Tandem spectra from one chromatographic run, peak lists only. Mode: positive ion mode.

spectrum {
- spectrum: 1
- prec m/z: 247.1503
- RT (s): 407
| Mass | norm. int. |
| :--- | :--- |
| 83.0272 | 2 |
| 98.0282 | 3 |
| 107.0304 | 12 |
| 108.0336 | 2 |
| 120.0521 | 14 |
| 124.0593 | 100 |
| 125.0622 | 3 |
| 131.0227 | 2 |
| 148.0611 | 21 |
| 154.0498 | 4 |
| 165.0903 | 7 |
| 172.0895 | 4 |
}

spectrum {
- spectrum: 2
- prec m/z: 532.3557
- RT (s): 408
| Mass | norm. int. |
| :--- | :--- |
| 89.0254 | 4 |
| 93.0394 | 3 |
| 133.0588 | 3 |
| 177.0891 | 4 |
| 282.2601 | 6 |
| 361.1846 | 16 |
| 362.1932 | 6 |
| 363.1656 | 3 |
| 417.2475 | 8 |
| 473.3136 | 4 |
| 495.2982 | 20 |
| 532.3545 | 100 |
}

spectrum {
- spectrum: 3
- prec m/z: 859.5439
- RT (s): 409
| Mass | norm. int. |
| :--- | :--- |
| 133.0590 | 1 |
| 177.0864 | 1 |
| 698.4905 | 1 |
| 859.5426 | 100 |
}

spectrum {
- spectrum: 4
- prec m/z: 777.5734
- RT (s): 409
| Mass | norm. int. |
| :--- | :--- |
| 194.9825 | 3 |
| 774.5300 | 1 |
| 777.5729 | 100 |
}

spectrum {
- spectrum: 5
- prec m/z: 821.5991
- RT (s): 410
| Mass | norm. int. |
| :--- | :--- |
| 109.0006 | 4 |
| 109.0716 | 4 |
| 123.0891 | 4 |
| 127.0110 | 9 |
| 201.0541 | 4 |
| 211.1885 | 5 |
| 271.2141 | 10 |
| 285.2296 | 16 |
| 286.2332 | 3 |
| 299.2481 | 5 |
| 355.2368 | 12 |
| 356.2415 | 4 |
| 369.2530 | 6 |
| 821.5992 | 100 |
}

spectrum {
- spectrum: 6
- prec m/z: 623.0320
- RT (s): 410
| Mass | norm. int. |
| :--- | :--- |
| 289.9297 | 6 |
| 331.9427 | 14 |
| 351.9498 | 10 |
| 393.9622 | 23 |
| 413.9708 | 13 |
| 415.9670 | 12 |
| 455.9834 | 19 |
| 457.9762 | 7 |
| 475.9887 | 22 |
| 477.9851 | 39 |
| 540.0039 | 100 |
| 541.0066 | 9 |
| 558.0154 | 34 |
| 623.0321 | 85 |
}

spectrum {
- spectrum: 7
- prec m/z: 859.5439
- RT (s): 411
| Mass | norm. int. |
| :--- | :--- |
| 177.0869 | 1 |
| 285.2342 | 1 |
| 355.2350 | 1 |
| 697.4839 | 1 |
| 859.5447 | 100 |
}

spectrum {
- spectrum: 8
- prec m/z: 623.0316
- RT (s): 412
| Mass | norm. int. |
| :--- | :--- |
| 289.9297 | 7 |
| 331.9427 | 12 |
| 351.9485 | 10 |
| 393.9628 | 27 |
| 413.9702 | 15 |
| 415.9653 | 14 |
| 455.9818 | 21 |
| 457.9784 | 6 |
| 475.9891 | 22 |
| 477.9852 | 38 |
| 540.0034 | 100 |
| 541.0060 | 8 |
| 558.0157 | 35 |
| 623.0310 | 72 |
}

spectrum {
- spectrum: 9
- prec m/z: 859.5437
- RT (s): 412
| Mass | norm. int. |
| :--- | :--- |
| 145.0253 | 1 |
| 857.5269 | 2 |
| 859.5432 | 100 |
}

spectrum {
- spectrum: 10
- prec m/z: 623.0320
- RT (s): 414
| Mass | norm. int. |
| :--- | :--- |
| 289.9296 | 9 |
| 331.9429 | 16 |
| 351.9503 | 11 |
| 393.9635 | 26 |
| 413.9702 | 17 |
| 415.9658 | 14 |
| 455.9828 | 22 |
| 457.9773 | 7 |
| 475.9901 | 25 |
| 477.9846 | 41 |
| 540.0034 | 100 |
| 541.0054 | 9 |
| 558.0156 | 33 |
| 623.0312 | 71 |
}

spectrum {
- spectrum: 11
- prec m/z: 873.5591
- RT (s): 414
| Mass | norm. int. |
| :--- | :--- |
| 370.2582 | 1 |
| 419.2234 | 1 |
| 871.5363 | 1 |
| 873.5581 | 100 |
}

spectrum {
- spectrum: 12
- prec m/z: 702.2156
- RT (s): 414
| Mass | norm. int. |
| :--- | :--- |
| 167.0337 | 13 |
| 223.0450 | 44 |
| 225.0259 | 23 |
| 284.9967 | 30 |
| 299.0482 | 53 |
| 300.0503 | 13 |
| 341.0077 | 17 |
| 355.0599 | 100 |
| 356.0609 | 40 |
| 357.0583 | 24 |
| 359.0183 | 49 |
| 360.0212 | 13 |
| 371.0923 | 23 |
| 429.0811 | 21 |
}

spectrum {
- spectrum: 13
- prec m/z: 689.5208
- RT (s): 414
| Mass | norm. int. |
| :--- | :--- |
| 108.9991 | 10 |
| 127.0124 | 10 |
| 145.0235 | 19 |
| 207.1924 | 11 |
| 211.1886 | 12 |
| 225.2054 | 11 |
| 285.2298 | 12 |
| 299.2466 | 10 |
| 355.0579 | 11 |
| 355.2373 | 20 |
| 369.2545 | 39 |
| 387.2701 | 14 |
| 686.4413 | 24 |
| 689.5202 | 100 |
}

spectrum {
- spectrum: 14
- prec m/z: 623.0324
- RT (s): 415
| Mass | norm. int. |
| :--- | :--- |
| 289.9291 | 8 |
| 331.9433 | 13 |
| 351.9501 | 10 |
| 393.9627 | 26 |
| 413.9707 | 16 |
| 415.9655 | 15 |
| 455.9824 | 23 |
| 457.9777 | 7 |
| 475.9899 | 26 |
| 477.9850 | 41 |
| 540.0041 | 100 |
| 541.0072 | 8 |
| 558.0154 | 32 |
| 623.0320 | 82 |
}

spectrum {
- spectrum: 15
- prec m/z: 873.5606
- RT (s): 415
| Mass | norm. int. |
| :--- | :--- |
| 873.5599 | 100 |
}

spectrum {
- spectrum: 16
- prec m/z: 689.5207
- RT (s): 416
| Mass | norm. int. |
| :--- | :--- |
| 108.9988 | 26 |
| 111.0869 | 28 |
| 123.0889 | 30 |
| 127.0118 | 47 |
| 137.1064 | 26 |
| 145.0242 | 79 |
| 207.1908 | 23 |
| 211.1859 | 38 |
| 285.2284 | 26 |
| 355.2373 | 45 |
| 369.2547 | 100 |
| 370.2583 | 27 |
| 387.2655 | 35 |
| 686.4384 | 30 |
}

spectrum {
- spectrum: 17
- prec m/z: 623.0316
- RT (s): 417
| Mass | norm. int. |
| :--- | :--- |
| 289.9288 | 9 |
| 331.9435 | 14 |
| 351.9500 | 11 |
| 393.9625 | 24 |
| 413.9699 | 16 |
| 415.9663 | 15 |
| 455.9830 | 20 |
| 457.9790 | 7 |
| 475.9882 | 23 |
| 477.9841 | 37 |
| 540.0037 | 100 |
| 541.0057 | 9 |
| 558.0146 | 31 |
| 623.0311 | 74 |
}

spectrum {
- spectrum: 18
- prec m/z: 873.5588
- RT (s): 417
| Mass | norm. int. |
| :--- | :--- |
| 369.2531 | 1 |
| 873.5597 | 100 |
}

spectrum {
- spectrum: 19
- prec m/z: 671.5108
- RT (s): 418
| Mass | norm. int. |
| :--- | :--- |
| 108.9984 | 13 |
| 211.1864 | 15 |
| 283.2504 | 96 |
| 284.2519 | 28 |
| 285.2280 | 34 |
| 286.2341 | 12 |
| 299.2445 | 12 |
| 311.2832 | 100 |
| 312.2861 | 21 |
| 355.2368 | 14 |
| 369.2556 | 41 |
| 370.2559 | 12 |
| 668.6159 | 29 |
| 669.6224 | 20 |
}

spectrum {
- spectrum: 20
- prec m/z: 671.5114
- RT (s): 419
| Mass | norm. int. |
| :--- | :--- |
| 108.9987 | 18 |
| 127.0109 | 15 |
| 211.1874 | 15 |
| 283.2502 | 98 |
| 284.2520 | 17 |
| 285.2278 | 45 |
| 286.2321 | 15 |
| 299.2469 | 20 |
| 311.2831 | 100 |
| 312.2863 | 24 |
| 369.2551 | 64 |
| 370.2584 | 14 |
| 668.6216 | 28 |
| 669.6252 | 14 |
}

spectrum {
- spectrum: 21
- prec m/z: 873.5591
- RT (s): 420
| Mass | norm. int. |
| :--- | :--- |
| 370.2554 | 1 |
| 873.5601 | 100 |
}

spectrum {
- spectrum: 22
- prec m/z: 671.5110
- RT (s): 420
| Mass | norm. int. |
| :--- | :--- |
| 108.9976 | 9 |
| 183.0425 | 6 |
| 211.1863 | 6 |
| 283.2491 | 89 |
| 284.2537 | 23 |
| 285.2300 | 27 |
| 299.2455 | 5 |
| 311.2828 | 100 |
| 312.2849 | 21 |
| 355.2355 | 8 |
| 369.2548 | 22 |
| 370.2577 | 8 |
| 668.6173 | 27 |
| 669.6226 | 16 |
}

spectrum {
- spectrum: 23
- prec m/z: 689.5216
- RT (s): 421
| Mass | norm. int. |
| :--- | :--- |
| 84.9952 | 22 |
| 108.9995 | 22 |
| 123.0889 | 22 |
| 127.0115 | 39 |
| 145.0239 | 51 |
| 207.1911 | 19 |
| 211.1867 | 28 |
| 225.2029 | 26 |
| 285.2273 | 25 |
| 355.2383 | 27 |
| 369.2548 | 100 |
| 370.2577 | 35 |
| 387.2665 | 31 |
| 686.4429 | 49 |
}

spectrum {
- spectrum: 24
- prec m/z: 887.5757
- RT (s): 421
| Mass | norm. int. |
| :--- | :--- |
| 111.0856 | 1 |
| 299.2435 | 1 |
| 387.2681 | 1 |
| 419.2137 | 1 |
| 571.3055 | 1 |
| 722.4722 | 1 |
| 725.5096 | 1 |
| 885.5614 | 2 |
| 887.5749 | 100 |
}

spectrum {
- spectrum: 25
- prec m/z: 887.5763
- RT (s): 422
| Mass | norm. int. |
| :--- | :--- |
| 884.3726 | 1 |
| 885.5563 | 2 |
| 885.6141 | 1 |
| 887.5756 | 100 |
}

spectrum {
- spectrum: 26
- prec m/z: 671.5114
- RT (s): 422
| Mass | norm. int. |
| :--- | :--- |
| 95.0531 | 5 |
| 108.9982 | 5 |
| 137.1053 | 5 |
| 283.2496 | 100 |
| 284.2537 | 19 |
| 285.2303 | 19 |
| 286.2308 | 7 |
| 311.2825 | 87 |
| 312.2846 | 27 |
| 355.2353 | 5 |
| 369.2563 | 16 |
| 370.2559 | 7 |
| 668.6179 | 21 |
| 669.6227 | 13 |
}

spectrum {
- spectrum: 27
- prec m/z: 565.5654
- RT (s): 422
| Mass | norm. int. |
| :--- | :--- |
| 281.2810 | 17 |
| 282.2657 | 81 |
| 283.2693 | 21 |
| 284.2720 | 4 |
| 299.2932 | 19 |
| 300.2901 | 3 |
| 309.3153 | 15 |
| 310.2993 | 100 |
| 311.3011 | 23 |
| 312.3043 | 4 |
| 327.3244 | 17 |
| 328.3287 | 5 |
}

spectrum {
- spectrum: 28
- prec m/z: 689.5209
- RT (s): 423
| Mass | norm. int. |
| :--- | :--- |
| 84.9948 | 21 |
| 108.9972 | 19 |
| 127.0108 | 33 |
| 145.0241 | 52 |
| 151.1243 | 22 |
| 211.1848 | 21 |
| 225.2032 | 27 |
| 285.2278 | 33 |
| 355.2387 | 23 |
| 369.2541 | 100 |
| 370.2585 | 31 |
| 387.2665 | 28 |
| 686.4420 | 81 |
| 687.4486 | 23 |
}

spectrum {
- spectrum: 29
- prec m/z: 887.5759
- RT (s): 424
| Mass | norm. int. |
| :--- | :--- |
| 387.2740 | 1 |
| 388.2704 | 1 |
| 887.5751 | 100 |
}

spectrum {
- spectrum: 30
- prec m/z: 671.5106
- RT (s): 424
| Mass | norm. int. |
| :--- | :--- |
| 108.9978 | 4 |
| 211.1878 | 4 |
| 283.2501 | 81 |
| 284.2527 | 19 |
| 285.2288 | 10 |
| 286.2315 | 4 |
| 299.2480 | 4 |
| 311.2824 | 100 |
| 312.2870 | 21 |
| 313.2875 | 4 |
| 369.2559 | 12 |
| 370.2567 | 5 |
| 668.6205 | 26 |
| 669.6238 | 16 |
}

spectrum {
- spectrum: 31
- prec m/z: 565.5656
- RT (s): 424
| Mass | norm. int. |
| :--- | :--- |
| 281.2798 | 19 |
| 282.2662 | 98 |
| 283.2714 | 23 |
| 284.2769 | 4 |
| 299.2916 | 23 |
| 300.2950 | 3 |
| 309.3139 | 15 |
| 310.2988 | 100 |
| 311.3012 | 23 |
| 312.3015 | 3 |
| 327.3252 | 20 |
| 328.3304 | 4 |
| 565.5710 | 3 |
}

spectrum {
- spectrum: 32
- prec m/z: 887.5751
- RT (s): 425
| Mass | norm. int. |
| :--- | :--- |
| 369.2574 | 1 |
| 370.2606 | 1 |
| 887.5760 | 100 |
}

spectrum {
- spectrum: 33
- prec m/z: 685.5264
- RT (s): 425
| Mass | norm. int. |
| :--- | :--- |
| 95.0534 | 14 |
| 108.9984 | 16 |
| 109.0708 | 18 |
| 111.0877 | 15 |
| 127.0107 | 26 |
| 183.0439 | 12 |
| 207.1927 | 13 |
| 225.2047 | 12 |
| 299.2450 | 89 |
| 300.2488 | 24 |
| 311.2845 | 21 |
| 327.2431 | 15 |
| 369.2559 | 100 |
| 370.2549 | 23 |
}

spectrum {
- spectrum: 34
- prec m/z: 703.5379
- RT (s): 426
| Mass | norm. int. |
| :--- | :--- |
| 84.9952 | 18 |
| 95.0532 | 17 |
| 108.9993 | 19 |
| 109.0715 | 16 |
| 123.0889 | 17 |
| 127.0116 | 27 |
| 137.1063 | 21 |
| 145.0240 | 47 |
| 207.1914 | 23 |
| 225.2032 | 29 |
| 299.2462 | 24 |
| 369.2550 | 100 |
| 370.2581 | 27 |
| 387.2656 | 38 |
}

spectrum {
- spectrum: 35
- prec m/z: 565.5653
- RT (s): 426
| Mass | norm. int. |
| :--- | :--- |
| 281.2808 | 18 |
| 282.2660 | 97 |
| 283.2687 | 24 |
| 284.2788 | 4 |
| 299.2927 | 19 |
| 300.2972 | 7 |
| 309.3146 | 16 |
| 310.2991 | 100 |
| 311.3033 | 21 |
| 312.3068 | 4 |
| 327.3255 | 19 |
| 328.3314 | 4 |
| 565.5634 | 5 |
}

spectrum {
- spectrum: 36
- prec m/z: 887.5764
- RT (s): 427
| Mass | norm. int. |
| :--- | :--- |
| 369.2534 | 1 |
| 887.5756 | 100 |
}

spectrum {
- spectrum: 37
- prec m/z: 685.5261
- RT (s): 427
| Mass | norm. int. |
| :--- | :--- |
| 95.0535 | 13 |
| 108.9987 | 31 |
| 109.0705 | 13 |
| 123.0882 | 11 |
| 127.0117 | 19 |
| 137.1052 | 12 |
| 207.1896 | 12 |
| 243.2149 | 11 |
| 299.2457 | 93 |
| 300.2489 | 26 |
| 311.2831 | 15 |
| 327.2421 | 20 |
| 369.2550 | 100 |
| 370.2596 | 27 |
}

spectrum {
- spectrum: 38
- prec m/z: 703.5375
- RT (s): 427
| Mass | norm. int. |
| :--- | :--- |
| 84.9947 | 18 |
| 95.0536 | 18 |
| 108.9985 | 23 |
| 109.0712 | 16 |
| 123.0888 | 18 |
| 127.0117 | 31 |
| 137.1063 | 18 |
| 145.0240 | 43 |
| 207.1916 | 19 |
| 225.2038 | 25 |
| 299.2448 | 30 |
| 369.2545 | 100 |
| 370.2586 | 27 |
| 387.2660 | 33 |
}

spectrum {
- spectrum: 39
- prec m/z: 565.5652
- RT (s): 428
| Mass | norm. int. |
| :--- | :--- |
| 281.2812 | 14 |
| 282.2656 | 100 |
| 283.2685 | 28 |
| 284.2709 | 2 |
| 299.2927 | 20 |
| 300.2957 | 6 |
| 309.3147 | 19 |
| 310.2986 | 96 |
| 311.3011 | 27 |
| 312.3065 | 3 |
| 327.3257 | 21 |
| 328.3279 | 6 |
| 565.5658 | 4 |
}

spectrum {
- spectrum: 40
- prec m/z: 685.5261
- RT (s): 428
| Mass | norm. int. |
| :--- | :--- |
| 81.0361 | 11 |
| 85.0679 | 11 |
| 95.0550 | 21 |
| 108.9980 | 37 |
| 109.0717 | 16 |
| 123.0895 | 11 |
| 127.0097 | 13 |
| 137.1068 | 13 |
| 151.1241 | 12 |
| 299.2437 | 100 |
| 300.2472 | 23 |
| 311.2807 | 26 |
| 369.2540 | 93 |
| 370.2591 | 19 |
}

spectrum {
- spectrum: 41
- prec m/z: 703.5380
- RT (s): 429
| Mass | norm. int. |
| :--- | :--- |
| 84.9950 | 15 |
| 95.0534 | 18 |
| 108.9983 | 17 |
| 109.0717 | 15 |
| 111.0872 | 25 |
| 127.0116 | 26 |
| 137.1056 | 15 |
| 145.0246 | 54 |
| 207.1918 | 15 |
| 225.2023 | 25 |
| 299.2457 | 29 |
| 369.2541 | 100 |
| 370.2586 | 25 |
| 387.2650 | 32 |
}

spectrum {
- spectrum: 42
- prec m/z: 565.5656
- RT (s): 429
| Mass | norm. int. |
| :--- | :--- |
| 281.2827 | 17 |
| 282.2659 | 100 |
| 283.2701 | 24 |
| 284.2725 | 4 |
| 299.2932 | 21 |
| 300.2961 | 5 |
| 309.3136 | 16 |
| 310.2990 | 97 |
| 311.3010 | 24 |
| 312.3056 | 3 |
| 327.3258 | 18 |
| 328.3307 | 7 |
| 565.5646 | 4 |
}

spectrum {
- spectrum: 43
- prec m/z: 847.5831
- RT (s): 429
| Mass | norm. int. |
| :--- | :--- |
| 127.0118 | 16 |
| 151.1245 | 9 |
| 183.0440 | 13 |
| 207.1927 | 12 |
| 225.2026 | 14 |
| 297.2304 | 11 |
| 299.2459 | 100 |
| 300.2509 | 28 |
| 327.2422 | 12 |
| 369.2530 | 63 |
| 370.2594 | 15 |
| 844.5972 | 21 |
| 845.0887 | 27 |
| 845.5836 | 23 |
}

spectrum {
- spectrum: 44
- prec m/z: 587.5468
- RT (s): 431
| Mass | norm. int. |
| :--- | :--- |
| 467.4013 | 2 |
| 468.4066 | 2 |
| 475.1914 | 2 |
| 489.3911 | 1 |
| 531.2425 | 3 |
| 558.0170 | 6 |
| 585.4572 | 2 |
| 587.5463 | 100 |
}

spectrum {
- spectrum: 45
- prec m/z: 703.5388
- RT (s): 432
| Mass | norm. int. |
| :--- | :--- |
| 84.9947 | 19 |
| 95.0533 | 20 |
| 108.9982 | 32 |
| 111.0865 | 22 |
| 123.0881 | 22 |
| 127.0108 | 29 |
| 137.1055 | 17 |
| 145.0240 | 55 |
| 207.1918 | 18 |
| 225.2037 | 23 |
| 299.2451 | 35 |
| 369.2546 | 100 |
| 370.2562 | 29 |
| 387.2652 | 51 |
}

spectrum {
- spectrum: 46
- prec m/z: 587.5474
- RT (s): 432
| Mass | norm. int. |
| :--- | :--- |
| 255.2139 | 1 |
| 274.9168 | 1 |
| 413.9688 | 1 |
| 419.1177 | 1 |
| 421.2133 | 1 |
| 467.4012 | 1 |
| 475.1778 | 2 |
| 531.2455 | 3 |
| 558.0131 | 3 |
| 585.4381 | 1 |
| 586.0443 | 2 |
| 587.5479 | 100 |
}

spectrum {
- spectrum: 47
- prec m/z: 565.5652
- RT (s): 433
| Mass | norm. int. |
| :--- | :--- |
| 281.2815 | 17 |
| 282.2656 | 100 |
| 283.2696 | 21 |
| 284.2740 | 3 |
| 299.2928 | 17 |
| 300.2949 | 3 |
| 309.3145 | 17 |
| 310.2983 | 99 |
| 311.3026 | 23 |
| 327.3257 | 16 |
| 328.3295 | 5 |
| 565.5657 | 3 |
}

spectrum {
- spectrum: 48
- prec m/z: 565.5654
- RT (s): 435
| Mass | norm. int. |
| :--- | :--- |
| 281.2808 | 16 |
| 282.2654 | 100 |
| 283.2692 | 23 |
| 299.2921 | 17 |
| 300.2977 | 4 |
| 309.3133 | 14 |
| 310.2988 | 100 |
| 311.3015 | 24 |
| 312.3058 | 3 |
| 327.3269 | 14 |
| 328.3295 | 5 |
| 565.5669 | 3 |
}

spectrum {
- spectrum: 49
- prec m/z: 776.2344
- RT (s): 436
| Mass | norm. int. |
| :--- | :--- |
| 223.0447 | 33 |
| 225.0253 | 13 |
| 281.0383 | 12 |
| 284.9956 | 24 |
| 299.0496 | 45 |
| 300.0496 | 14 |
| 341.0078 | 13 |
| 355.0602 | 100 |
| 356.0612 | 36 |
| 357.0570 | 24 |
| 359.0187 | 43 |
| 360.0199 | 15 |
| 371.0919 | 25 |
| 429.0816 | 24 |
}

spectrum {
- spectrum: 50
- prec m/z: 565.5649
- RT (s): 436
| Mass | norm. int. |
| :--- | :--- |
| 281.2818 | 14 |
| 282.2661 | 100 |
| 283.2692 | 22 |
| 284.2739 | 2 |
| 299.2929 | 18 |
| 300.2981 | 3 |
| 309.3150 | 17 |
| 310.2989 | 99 |
| 311.3024 | 27 |
| 312.3055 | 2 |
| 327.3262 | 15 |
| 328.3293 | 5 |
| 565.5648 | 3 |
}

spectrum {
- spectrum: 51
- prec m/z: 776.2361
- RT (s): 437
| Mass | norm. int. |
| :--- | :--- |
| 223.0455 | 34 |
| 225.0261 | 14 |
| 281.0372 | 14 |
| 284.9967 | 26 |
| 299.0484 | 61 |
| 300.0508 | 18 |
| 355.0603 | 100 |
| 356.0602 | 40 |
| 357.0598 | 21 |
| 359.0189 | 50 |
| 360.0196 | 18 |
| 371.0918 | 30 |
| 372.0923 | 13 |
| 429.0810 | 23 |
}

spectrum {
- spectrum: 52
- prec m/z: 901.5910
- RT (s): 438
| Mass | norm. int. |
| :--- | :--- |
| 369.2525 | 1 |
| 901.5905 | 100 |
}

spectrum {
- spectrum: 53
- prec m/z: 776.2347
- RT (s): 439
| Mass | norm. int. |
| :--- | :--- |
| 194.9822 | 11 |
| 223.0461 | 33 |
| 225.0259 | 17 |
| 281.0359 | 12 |
| 284.9960 | 30 |
| 299.0493 | 37 |
| 300.0485 | 14 |
| 355.0601 | 100 |
| 356.0609 | 31 |
| 357.0580 | 16 |
| 359.0195 | 37 |
| 360.0171 | 14 |
| 371.0927 | 23 |
| 429.0823 | 19 |
}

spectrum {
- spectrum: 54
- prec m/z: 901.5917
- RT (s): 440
| Mass | norm. int. |
| :--- | :--- |
| 221.0668 | 1 |
| 355.0597 | 1 |
| 369.2549 | 1 |
| 739.5499 | 1 |
| 901.5908 | 100 |
}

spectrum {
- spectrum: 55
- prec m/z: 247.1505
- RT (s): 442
| Mass | norm. int. |
| :--- | :--- |
| 83.0272 | 5 |
| 98.0284 | 3 |
| 107.0292 | 7 |
| 120.0517 | 10 |
| 124.0587 | 100 |
| 125.0613 | 6 |
| 148.0621 | 20 |
| 154.0515 | 3 |
| 165.0898 | 5 |
| 172.0909 | 2 |
}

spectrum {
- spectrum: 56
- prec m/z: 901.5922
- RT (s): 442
| Mass | norm. int. |
| :--- | :--- |
| 370.2605 | 1 |
| 901.5914 | 100 |
}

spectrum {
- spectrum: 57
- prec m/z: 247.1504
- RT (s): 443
| Mass | norm. int. |
| :--- | :--- |
| 65.9977 | 2 |
| 83.0264 | 5 |
| 107.0299 | 3 |
| 120.0541 | 8 |
| 121.0549 | 3 |
| 124.0590 | 100 |
| 125.0605 | 3 |
| 148.0611 | 28 |
| 154.0506 | 7 |
| 165.0910 | 11 |
| 189.0936 | 2 |
}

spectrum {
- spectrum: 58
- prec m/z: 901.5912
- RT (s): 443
| Mass | norm. int. |
| :--- | :--- |
| 355.0688 | 1 |
| 369.2508 | 1 |
| 370.2573 | 1 |
| 387.2602 | 1 |
| 429.0819 | 1 |
| 901.5912 | 100 |
}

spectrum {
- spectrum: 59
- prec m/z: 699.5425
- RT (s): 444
| Mass | norm. int. |
| :--- | :--- |
| 95.0537 | 17 |
| 120.9363 | 9 |
| 127.0110 | 9 |
| 194.9813 | 14 |
| 311.2835 | 100 |
| 312.2866 | 35 |
| 313.2637 | 26 |
| 314.2703 | 10 |
| 355.0593 | 9 |
| 369.2554 | 31 |
| 370.2589 | 10 |
| 537.4875 | 12 |
| 696.6505 | 15 |
| 697.6536 | 15 |
}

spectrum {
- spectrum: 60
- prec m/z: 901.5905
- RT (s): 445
| Mass | norm. int. |
| :--- | :--- |
| 281.0346 | 1 |
| 355.0652 | 1 |
| 901.5923 | 100 |
}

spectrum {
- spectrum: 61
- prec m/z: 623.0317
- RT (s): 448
| Mass | norm. int. |
| :--- | :--- |
| 289.9286 | 8 |
| 331.9427 | 15 |
| 351.9496 | 11 |
| 393.9625 | 26 |
| 413.9705 | 16 |
| 415.9660 | 15 |
| 455.9819 | 23 |
| 457.9794 | 7 |
| 475.9890 | 27 |
| 477.9846 | 42 |
| 540.0035 | 100 |
| 541.0076 | 10 |
| 558.0145 | 39 |
| 623.0309 | 75 |
}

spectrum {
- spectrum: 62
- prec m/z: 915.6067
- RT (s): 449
| Mass | norm. int. |
| :--- | :--- |
| 387.2697 | 1 |
| 388.2732 | 1 |
| 913.5972 | 1 |
| 915.6068 | 100 |
}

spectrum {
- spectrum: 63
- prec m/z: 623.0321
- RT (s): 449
| Mass | norm. int. |
| :--- | :--- |
| 289.9299 | 8 |
| 331.9433 | 14 |
| 351.9498 | 8 |
| 393.9624 | 24 |
| 413.9695 | 19 |
| 415.9648 | 14 |
| 455.9818 | 23 |
| 457.9796 | 8 |
| 475.9901 | 24 |
| 477.9849 | 43 |
| 540.0039 | 100 |
| 541.0056 | 9 |
| 558.0150 | 32 |
| 623.0321 | 76 |
}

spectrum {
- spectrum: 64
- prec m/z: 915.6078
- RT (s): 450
| Mass | norm. int. |
| :--- | :--- |
| 145.0199 | 1 |
| 370.2618 | 1 |
| 913.5135 | 1 |
| 915.6075 | 100 |
}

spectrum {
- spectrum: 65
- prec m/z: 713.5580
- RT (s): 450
| Mass | norm. int. |
| :--- | :--- |
| 108.9990 | 18 |
| 109.0707 | 16 |
| 111.0886 | 11 |
| 123.0891 | 16 |
| 127.0114 | 17 |
| 145.0240 | 12 |
| 207.1906 | 12 |
| 299.2468 | 17 |
| 327.2783 | 68 |
| 328.2814 | 17 |
| 355.0615 | 11 |
| 355.2741 | 20 |
| 369.2541 | 100 |
| 370.2591 | 19 |
}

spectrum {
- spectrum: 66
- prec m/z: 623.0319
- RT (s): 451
| Mass | norm. int. |
| :--- | :--- |
| 289.9297 | 8 |
| 331.9427 | 13 |
| 351.9505 | 9 |
| 393.9629 | 25 |
| 413.9702 | 14 |
| 415.9670 | 14 |
| 455.9829 | 23 |
| 457.9762 | 7 |
| 475.9889 | 23 |
| 477.9855 | 38 |
| 540.0042 | 100 |
| 541.0063 | 10 |
| 558.0150 | 34 |
| 623.0318 | 68 |
}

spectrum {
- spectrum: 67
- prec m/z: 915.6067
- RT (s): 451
| Mass | norm. int. |
| :--- | :--- |
| 370.2588 | 1 |
| 915.6074 | 100 |
}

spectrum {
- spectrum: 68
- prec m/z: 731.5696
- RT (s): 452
| Mass | norm. int. |
| :--- | :--- |
| 97.0699 | 12 |
| 108.9989 | 15 |
| 109.0713 | 21 |
| 123.0888 | 25 |
| 127.0121 | 27 |
| 137.1048 | 14 |
| 145.0236 | 46 |
| 151.1239 | 13 |
| 207.1923 | 28 |
| 225.2041 | 21 |
| 327.2782 | 19 |
| 369.2545 | 100 |
| 370.2563 | 33 |
| 387.2655 | 41 |
}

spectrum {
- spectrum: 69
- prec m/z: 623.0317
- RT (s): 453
| Mass | norm. int. |
| :--- | :--- |
| 289.9296 | 8 |
| 331.9436 | 16 |
| 351.9508 | 10 |
| 393.9633 | 26 |
| 413.9695 | 18 |
| 415.9664 | 16 |
| 455.9824 | 24 |
| 457.9789 | 6 |
| 475.9896 | 27 |
| 477.9857 | 43 |
| 540.0037 | 100 |
| 541.0040 | 10 |
| 558.0145 | 37 |
| 623.0314 | 75 |
}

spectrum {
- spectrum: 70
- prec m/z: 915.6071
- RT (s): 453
| Mass | norm. int. |
| :--- | :--- |
| 915.6063 | 100 |
}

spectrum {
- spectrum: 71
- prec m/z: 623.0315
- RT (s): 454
| Mass | norm. int. |
| :--- | :--- |
| 289.9302 | 8 |
| 331.9430 | 12 |
| 351.9502 | 11 |
| 393.9637 | 25 |
| 413.9709 | 16 |
| 415.9663 | 17 |
| 455.9828 | 23 |
| 457.9794 | 8 |
| 475.9895 | 25 |
| 477.9849 | 40 |
| 540.0042 | 100 |
| 541.0062 | 9 |
| 558.0156 | 32 |
| 623.0325 | 66 |
}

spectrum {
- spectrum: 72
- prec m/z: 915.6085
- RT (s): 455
| Mass | norm. int. |
| :--- | :--- |
| 387.2688 | 1 |
| 915.6066 | 100 |
}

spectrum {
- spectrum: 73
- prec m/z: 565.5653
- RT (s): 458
| Mass | norm. int. |
| :--- | :--- |
| 105.0384 | 2 |
| 123.0882 | 3 |
| 281.2814 | 20 |
| 282.2658 | 100 |
| 283.2680 | 22 |
| 284.2719 | 3 |
| 299.2925 | 18 |
| 300.2963 | 5 |
| 309.3168 | 23 |
| 310.2985 | 91 |
| 311.3008 | 25 |
| 327.3233 | 15 |
| 328.3301 | 8 |
| 565.5592 | 8 |
}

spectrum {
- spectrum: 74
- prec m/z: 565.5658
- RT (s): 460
| Mass | norm. int. |
| :--- | :--- |
| 190.8813 | 5 |
| 281.2806 | 21 |
| 282.2657 | 100 |
| 283.2671 | 13 |
| 284.2799 | 3 |
| 299.2918 | 14 |
| 300.2944 | 7 |
| 309.3159 | 20 |
| 310.2993 | 90 |
| 311.3023 | 17 |
| 312.3073 | 8 |
| 327.3252 | 14 |
| 328.3312 | 3 |
| 563.3767 | 5 |
}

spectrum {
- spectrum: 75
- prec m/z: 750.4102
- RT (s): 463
| Mass | norm. int. |
| :--- | :--- |
| 109.0734 | 2 |
| 124.0587 | 3 |
| 283.2491 | 3 |
| 513.2521 | 3 |
| 569.3104 | 3 |
| 693.3649 | 4 |
| 695.3570 | 2 |
| 709.3813 | 100 |
| 710.3859 | 53 |
| 711.3824 | 55 |
| 712.3871 | 21 |
| 713.3926 | 4 |
}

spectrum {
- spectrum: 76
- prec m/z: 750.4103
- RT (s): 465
| Mass | norm. int. |
| :--- | :--- |
| 124.0592 | 9 |
| 513.2553 | 8 |
| 569.3216 | 4 |
| 693.3481 | 2 |
| 695.3415 | 3 |
| 709.3821 | 100 |
| 710.3867 | 51 |
| 711.3809 | 63 |
| 712.3854 | 23 |
| 713.3959 | 5 |
| 750.4150 | 2 |
}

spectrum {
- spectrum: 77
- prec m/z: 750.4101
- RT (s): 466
| Mass | norm. int. |
| :--- | :--- |
| 122.0673 | 2 |
| 124.0583 | 6 |
| 513.2482 | 4 |
| 569.3066 | 2 |
| 693.3539 | 4 |
| 709.3813 | 100 |
| 710.3095 | 2 |
| 710.3873 | 56 |
| 711.3839 | 68 |
| 712.3831 | 19 |
| 713.3854 | 7 |
}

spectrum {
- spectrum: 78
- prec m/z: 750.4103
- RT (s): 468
| Mass | norm. int. |
| :--- | :--- |
| 124.0599 | 4 |
| 513.2522 | 3 |
| 693.3531 | 2 |
| 709.3831 | 100 |
| 710.3845 | 43 |
| 711.3826 | 52 |
| 712.3851 | 17 |
| 713.3877 | 4 |
}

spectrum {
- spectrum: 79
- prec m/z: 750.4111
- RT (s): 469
| Mass | norm. int. |
| :--- | :--- |
| 124.0589 | 3 |
| 709.3824 | 100 |
| 710.3854 | 50 |
| 711.3820 | 53 |
| 712.3848 | 24 |
| 713.3920 | 4 |
}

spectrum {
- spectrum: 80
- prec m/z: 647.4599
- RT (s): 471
| Mass | norm. int. |
| :--- | :--- |
| 147.0916 | 8 |
| 189.1441 | 4 |
| 291.1010 | 9 |
| 347.1671 | 16 |
| 348.1684 | 3 |
| 385.2233 | 3 |
| 403.2323 | 2 |
| 441.2845 | 14 |
| 442.2922 | 4 |
| 591.3998 | 3 |
| 592.4038 | 2 |
| 608.4229 | 5 |
| 609.4246 | 2 |
| 647.4592 | 100 |
}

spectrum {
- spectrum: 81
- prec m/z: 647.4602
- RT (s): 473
| Mass | norm. int. |
| :--- | :--- |
| 147.0922 | 8 |
| 235.0326 | 2 |
| 291.1014 | 7 |
| 347.1669 | 16 |
| 348.1703 | 4 |
| 403.2314 | 4 |
| 409.2542 | 2 |
| 441.2875 | 17 |
| 442.2917 | 7 |
| 591.3937 | 3 |
| 608.4205 | 14 |
| 609.4240 | 6 |
| 645.5705 | 2 |
| 647.4600 | 100 |
}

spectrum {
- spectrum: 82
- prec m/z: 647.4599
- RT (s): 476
| Mass | norm. int. |
| :--- | :--- |
| 147.0917 | 10 |
| 189.1439 | 3 |
| 291.1025 | 11 |
| 292.1070 | 3 |
| 347.1662 | 11 |
| 348.1701 | 5 |
| 385.2186 | 6 |
| 403.2351 | 3 |
| 441.2858 | 19 |
| 442.2958 | 6 |
| 591.4015 | 5 |
| 608.4157 | 7 |
| 609.4178 | 2 |
| 647.4595 | 100 |
}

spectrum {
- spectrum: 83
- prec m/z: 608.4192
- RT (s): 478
| Mass | norm. int. |
| :--- | :--- |
| 283.2506 | 9 |
| 310.3004 | 6 |
| 323.3033 | 5 |
| 324.2824 | 6 |
| 437.1983 | 7 |
| 606.3876 | 5 |
| 608.4199 | 100 |
}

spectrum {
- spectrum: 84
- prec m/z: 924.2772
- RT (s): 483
| Mass | norm. int. |
| :--- | :--- |
| 223.0439 | 23 |
| 225.0257 | 9 |
| 284.9941 | 15 |
| 297.0725 | 11 |
| 299.0505 | 30 |
| 341.0064 | 9 |
| 355.0600 | 100 |
| 356.0627 | 30 |
| 357.0590 | 22 |
| 359.0195 | 42 |
| 360.0213 | 9 |
| 371.0917 | 41 |
| 372.0907 | 14 |
| 429.0830 | 25 |
}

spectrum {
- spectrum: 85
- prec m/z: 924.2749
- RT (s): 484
| Mass | norm. int. |
| :--- | :--- |
| 223.0456 | 20 |
| 284.9991 | 18 |
| 299.0484 | 26 |
| 300.0494 | 10 |
| 355.0608 | 100 |
| 356.0615 | 27 |
| 357.0568 | 13 |
| 359.0197 | 32 |
| 360.0225 | 11 |
| 371.0927 | 35 |
| 372.0930 | 16 |
| 429.0857 | 28 |
| 430.0875 | 12 |
| 445.1144 | 12 |
}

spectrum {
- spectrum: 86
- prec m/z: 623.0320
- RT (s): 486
| Mass | norm. int. |
| :--- | :--- |
| 289.9305 | 8 |
| 331.9420 | 15 |
| 351.9508 | 11 |
| 393.9625 | 24 |
| 413.9706 | 15 |
| 415.9663 | 12 |
| 455.9819 | 25 |
| 457.9761 | 8 |
| 475.9903 | 19 |
| 477.9836 | 40 |
| 540.0024 | 100 |
| 541.0075 | 10 |
| 558.0154 | 36 |
| 623.0325 | 83 |
}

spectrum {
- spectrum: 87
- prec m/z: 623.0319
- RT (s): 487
| Mass | norm. int. |
| :--- | :--- |
| 125.9642 | 7 |
| 289.9312 | 9 |
| 331.9434 | 16 |
| 351.9507 | 9 |
| 393.9642 | 28 |
| 413.9702 | 18 |
| 415.9667 | 12 |
| 455.9819 | 22 |
| 475.9901 | 21 |
| 477.9865 | 42 |
| 540.0032 | 100 |
| 541.0055 | 11 |
| 558.0150 | 33 |
| 623.0319 | 74 |
}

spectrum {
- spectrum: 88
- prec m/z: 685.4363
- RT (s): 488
| Mass | norm. int. |
| :--- | :--- |
| 198.9564 | 8 |
| 283.2475 | 9 |
| 297.2655 | 15 |
| 311.2827 | 35 |
| 312.2841 | 9 |
| 469.1897 | 5 |
| 519.2624 | 5 |
| 549.4420 | 6 |
| 609.3372 | 5 |
| 682.6341 | 11 |
| 683.3854 | 14 |
| 683.6431 | 12 |
| 685.4409 | 100 |
}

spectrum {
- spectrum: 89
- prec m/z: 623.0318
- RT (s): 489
| Mass | norm. int. |
| :--- | :--- |
| 287.9346 | 8 |
| 289.9296 | 7 |
| 331.9445 | 17 |
| 351.9505 | 10 |
| 393.9630 | 26 |
| 413.9702 | 15 |
| 415.9637 | 12 |
| 455.9821 | 21 |
| 457.9792 | 7 |
| 475.9892 | 22 |
| 477.9855 | 41 |
| 540.0040 | 100 |
| 558.0150 | 32 |
| 623.0319 | 64 |
}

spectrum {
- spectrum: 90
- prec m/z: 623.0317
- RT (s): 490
| Mass | norm. int. |
| :--- | :--- |
| 289.9297 | 8 |
| 331.9427 | 13 |
| 351.9494 | 11 |
| 393.9621 | 26 |
| 413.9672 | 16 |
| 415.9651 | 14 |
| 455.9823 | 22 |
| 457.9766 | 7 |
| 475.9883 | 28 |
| 477.9841 | 41 |
| 540.0042 | 100 |
| 541.0074 | 11 |
| 558.0153 | 39 |
| 623.0313 | 74 |
}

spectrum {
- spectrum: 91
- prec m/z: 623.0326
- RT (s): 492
| Mass | norm. int. |
| :--- | :--- |
| 289.9303 | 8 |
| 331.9445 | 12 |
| 351.9512 | 10 |
| 393.9637 | 25 |
| 413.9709 | 19 |
| 415.9661 | 13 |
| 455.9818 | 21 |
| 457.9777 | 7 |
| 475.9891 | 26 |
| 477.9854 | 39 |
| 540.0034 | 100 |
| 541.0062 | 9 |
| 558.0168 | 34 |
| 623.0320 | 67 |
}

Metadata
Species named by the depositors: Skin microbe isolates
MS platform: impact HD
Preparation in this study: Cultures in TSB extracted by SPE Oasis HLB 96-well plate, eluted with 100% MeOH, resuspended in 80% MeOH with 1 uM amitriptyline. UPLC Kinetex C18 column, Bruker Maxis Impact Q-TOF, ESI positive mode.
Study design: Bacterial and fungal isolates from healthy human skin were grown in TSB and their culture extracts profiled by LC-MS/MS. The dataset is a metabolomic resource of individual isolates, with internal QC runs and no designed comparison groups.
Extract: SPE HLB, 100% MeOH elution
Medium: TSB
Setting: human skin isolate
Material: culture extract of skin isolate
Data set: Human Skin Microbiome Isolates
